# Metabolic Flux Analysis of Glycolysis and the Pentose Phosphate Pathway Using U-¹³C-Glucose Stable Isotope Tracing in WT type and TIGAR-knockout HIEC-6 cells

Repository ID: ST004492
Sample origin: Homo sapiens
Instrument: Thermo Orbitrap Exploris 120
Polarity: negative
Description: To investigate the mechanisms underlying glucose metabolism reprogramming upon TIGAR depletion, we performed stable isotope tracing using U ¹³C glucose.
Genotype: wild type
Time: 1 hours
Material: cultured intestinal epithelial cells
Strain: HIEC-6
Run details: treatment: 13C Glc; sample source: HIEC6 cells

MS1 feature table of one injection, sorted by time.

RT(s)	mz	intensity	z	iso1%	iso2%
216	502.8074	2.5e5	-	-	-
216	796.7386	2.5e5	-	-	-
216	232.9206	2.2e5	-	-	-
216	309.9063	1.5e5	-	-	-
216	600.7845	2.8e5	-	-	-
216	698.7615	2.6e5	1	22	60
216	794.7410	2.4e5	-	-	-
216	894.7156	1.5e5	-	-	-
216	426.8774	1.2e6	1	11	55
216	524.8544	6.6e5	-	-	-
216	526.8519	4.5e5	1	10	23
216	696.7641	2.2e5	-	-	-
216	407.8831	2.1e5	-	-	-
216	918.7601	1.7e5	1	28	46
216	332.8959	1.7e5	-	-	-
216	916.7621	1.7e5	-	-	-
216	548.8989	1.4e6	1	17	31
216	646.8759	1.3e6	1	15	37
216	336.9710	7.7e5	1	11	16
216	431.9275	6.9e5	-	-	-
216	622.8314	6.2e5	1	12	81
216	333.9507	5.9e5	1	10	10
216	529.9046	5.7e5	1	21	21
216	744.8530	5.4e5	1	18	55
216	720.8085	5.0e5	1	17	71
216	434.9479	5.0e5	1	12	-
216	818.7855	3.3e5	1	21	94
216	630.9018	2.6e5	-	-	-
216	528.9068	2.1e5	-	-	-
216	430.9298	1.9e5	-	-	-
216	858.7204	1.7e5	1	23	81
216	312.9266	1.7e5	-	-	-
217	842.8296	2.9e5	1	22	66
217	762.7413	1.8e5	-	-	-
217	760.7435	1.7e5	-	-	-
217	310.9344	1.5e5	-	-	-
217	130.0874	5.7e5	-	-	-
217	238.9939	4.9e5	1	8	-
217	118.0412	3.3e5	-	-	-
217	332.9529	3.0e5	-	-	-
217	146.0459	2.8e5	-	-	-
217	662.7667	2.0e5	1	21	77
217	408.9113	1.7e5	-	-	-
217	191.9838	4.1e5	-	-	-
218	88.0404	1.8e5	-	-	-
218	101.0244	7.1e5	-	-	-
219	85.0295	9.3e5	-	-	-
219	161.0455	3.3e5	-	-	-
219	95.0138	2.0e5	-	-	-
219	88.0403	1.9e5	-	-	-
219	118.0412	6.4e5	-	-	-
219	119.0350	5.6e5	1	6	-
219	158.9391	5.3e5	-	-	-
219	75.0088	4.9e5	-	-	-
219	185.0762	4.3e5	-	-	-
219	89.0429	4.3e5	-	-	-
219	105.0378	3.5e5	-	-	-
219	123.0484	2.9e5	-	-	-
219	143.0350	2.7e5	-	-	-
219	92.0345	1.6e6	-	-	-
219	221.0529	7.2e5	-	-	-
219	307.0843	2.9e5	-	-	-
219	223.0500	2.8e5	-	-	-
219	87.0087	2.4e5	-	-	-
219	263.0592	2.0e5	-	-	-
220	215.0328	1.7e6	1	7	35
220	179.0561	1.0e6	1	7	-
220	85.0043	5.8e5	-	-	-
220	367.1053	4.6e5	1	15	-
220	373.1254	3.1e5	-	-	-
220	163.8403	2.7e5	-	-	-
220	165.8374	2.1e5	-	-	-
220	136.8917	1.5e5	-	-	-
220	173.0567	3.4e5	-	-	-
220	244.0939	1.4e6	1	13	-
220	258.1096	2.3e5	-	-	-
221	132.9464	1.1e6	-	-	-
222	236.9713	1.2e6	-	-	-
222	434.9479	4.9e5	-	-	-
222	786.7862	2.4e5	1	18	26
222	630.9019	2.0e5	-	-	-
222	646.8759	8.0e5	1	14	38
222	336.9710	7.4e5	1	10	20
222	161.0455	3.6e5	-	-	-
222	882.7649	2.2e5	1	23	-
222	532.9249	2.1e5	-	-	-
222	254.9679	1.7e6	1	8	13
222	113.0244	1.5e6	1	7	-
222	158.9890	9.4e5	1	5	-
222	548.8989	7.8e5	1	18	33
222	238.9939	4.7e5	1	8	13
222	744.8530	3.7e5	1	18	53
222	842.8300	2.0e5	-	-	-
222	99.0088	1.6e5	-	-	-
223	71.0139	1.6e6	1	4	-
223	74.0239	7.5e5	-	-	-
223	118.0412	6.9e5	-	-	-
223	89.0429	4.6e5	-	-	-
223	686.8110	4.4e5	1	15	53
223	167.0657	1.8e5	-	-	-
223	720.8086	1.7e5	-	-	-
223	784.7881	3.7e5	1	21	-
223	588.8341	3.2e5	1	14	-
223	884.7634	1.8e5	-	-	-
223	131.0350	1.8e5	-	-	-
223	236.9712	1.2e6	-	-	-
224	119.0170	3.5e5	-	-	-
224	208.1191	3.3e5	1	8	-
224	216.0990	2.6e5	1	11	-
224	273.1205	2.2e5	1	13	-
224	253.1445	1.7e5	-	-	-
224	298.1296	1.6e5	1	19	-
225	221.0307	5.0e5	-	-	-
225	134.0473	2.1e5	-	-	-
225	83.0251	1.9e5	-	-	-
225	236.9713	1.2e6	-	-	-
225	85.0043	5.5e5	-	-	-
225	163.8403	2.5e5	-	-	-
226	98.9491	5.3e5	-	-	-
226	148.0074	6.6e5	1	5	6
226	212.0234	6.4e5	1	6	10
226	70.9835	2.6e5	-	-	-
226	86.0070	2.5e5	-	-	-
226	154.9474	1.9e5	-	-	-
226	134.8947	6.3e5	-	-	-
226	85.0043	4.0e5	-	-	-
226	159.9392	2.0e5	-	-	-
226	100.9461	1.9e5	-	-	-
226	236.9529	1.8e5	-	-	-
227	116.9725	4.9e5	-	-	-
227	165.8373	4.5e5	-	-	-
228	163.8403	4.8e5	-	-	-
228	201.0255	7.5e5	-	-	-
228	118.9695	2.0e5	-	-	-
229	130.0874	3.5e5	-	-	-
229	117.9287	3.0e5	-	-	-
229	159.9391	1.6e5	-	-	-
229	128.0353	1.6e6	-	-	-
229	165.8373	6.5e5	-	-	-
229	92.9280	3.5e5	-	-	-
229	118.9695	2.3e5	-	-	-
230	132.9002	2.0e5	-	-	-
230	116.9725	6.5e5	-	-	-
230	195.9058	2.6e5	-	-	-
231	194.9058	1.7e6	-	-	-
231	236.9712	1.4e6	-	-	-
231	135.8948	7.4e5	-	-	-
231	98.9491	4.7e5	-	-	-
231	92.9280	3.7e5	-	-	-
231	94.9251	2.7e5	-	-	-
231	187.8848	2.3e5	-	-	-
231	217.0030	6.0e5	-	-	-
231	162.8425	2.4e5	-	-	-
231	189.8818	1.7e5	-	-	-
231	168.8362	2.5e5	-	-	-
232	116.9725	6.0e5	-	-	-
232	92.9280	3.6e5	-	-	-
232	164.8396	2.4e5	-	-	-
232	295.0501	1.6e6	1	9	31
232	311.0240	8.8e5	1	8	35
232	338.0431	4.0e5	-	-	-
232	172.8301	3.3e5	-	-	-
232	238.9688	2.3e5	-	-	-
232	114.9341	1.8e5	-	-	-
232	167.8344	1.6e6	-	-	-
232	322.0691	1.1e6	-	-	-
232	452.0067	1.9e5	-	-	-
233	128.0353	1.7e6	-	-	-
233	335.0685	1.2e6	1	14	-
233	89.0244	7.4e5	-	-	-
233	130.0874	4.6e5	-	-	-
233	146.8634	2.8e5	-	-	-
233	364.9644	2.7e5	-	-	-
233	190.8593	2.3e5	-	-	-
233	595.1490	2.2e5	-	-	-
233	192.8562	1.8e5	-	-	-
233	1011.3244	3.1e5	-	-	-
233	567.0867	2.1e5	-	-	-
233	451.0093	1.7e5	-	-	-
233	203.0231	1.7e5	-	-	-
233	789.2005	6.6e5	-	-	-
233	92.0345	5.2e5	-	-	-
233	774.2296	3.2e5	-	-	-
233	775.2233	2.8e5	-	-	-
233	774.2049	2.4e5	-	-	-
233	314.1470	1.7e5	-	-	-
233	499.1677	1.3e6	-	-	-
233	338.0166	9.4e5	-	-	-
233	190.9860	3.0e5	-	-	-
233	371.9792	2.5e5	-	-	-
233	791.1981	2.4e5	-	-	-
233	132.0302	2.1e5	-	-	-
233	300.9438	2.0e5	-	-	-
234	515.1422	1.6e6	1	17	-
234	272.0541	1.1e6	-	-	-
234	353.0322	9.0e5	-	-	-
234	339.0132	5.4e5	-	-	-
234	499.1777	4.2e5	-	-	-
234	494.1925	3.9e5	-	-	-
234	341.9687	2.3e5	-	-	-
